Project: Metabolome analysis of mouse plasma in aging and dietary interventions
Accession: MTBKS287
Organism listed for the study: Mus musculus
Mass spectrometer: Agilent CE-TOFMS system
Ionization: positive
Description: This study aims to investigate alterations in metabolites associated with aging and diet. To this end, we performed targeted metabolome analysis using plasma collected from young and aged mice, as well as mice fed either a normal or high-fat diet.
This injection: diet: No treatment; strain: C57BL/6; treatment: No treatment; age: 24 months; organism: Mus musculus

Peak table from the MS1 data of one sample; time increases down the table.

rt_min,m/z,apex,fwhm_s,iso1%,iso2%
19.41,67.171,3.4e3,7,-,-
19.42,66.160,1.3e4,9,-,-
19.42,68.022,4.1e3,12,-,-
19.43,149.007,2.0e4,5,-,-
19.45,83.149,2.9e3,35,-,-
19.49,65.668,1.6e4,8,-,-
19.50,66.253,7.7e3,9,-,-
19.50,67.021,3.0e3,5,-,-
19.51,297.245,2.5e3,13,-,-
19.52,66.512,5.2e3,5,-,-
19.52,67.257,2.8e3,9,-,-
19.52,385.291,2.5e3,70,-,-
19.53,214.050,9.3e3,4,14,-
19.53,66.483,5.1e3,8,-,-
19.53,116.986,4.2e3,11,-,-
19.55,427.100,4.1e3,9,-,-
19.55,67.238,2.8e3,6,-,-
19.55,117.010,2.7e3,5,-,-
19.57,135.002,6.3e3,10,-,-
19.57,68.018,4.0e3,7,-,-
19.59,66.024,8.5e3,13,-,-
19.59,64.979,2.5e3,8,-,-
19.60,66.427,5.3e3,5,-,-
19.63,66.465,5.3e3,5,-,-
19.63,164.984,2.5e3,19,-,-
19.65,66.160,1.2e4,11,-,-
19.66,182.033,2.8e3,27,-,-
19.68,66.028,8.7e3,11,-,-
19.68,97.171,7.8e3,406,-,-
19.69,66.352,6.2e3,9,-,-
19.69,66.615,4.3e3,4,-,-
19.72,134.997,4.9e3,6,-,-
19.75,158.118,9.3e3,4,-,-
19.75,67.237,3.0e3,8,-,-
19.76,65.785,1.2e4,4,-,-
19.76,311.254,4.5e3,181,-,-
19.76,74.136,2.6e3,12,-,-
19.77,66.757,3.8e3,5,-,-
19.77,87.084,2.6e3,4,-,-
19.78,135.002,4.4e3,8,-,-
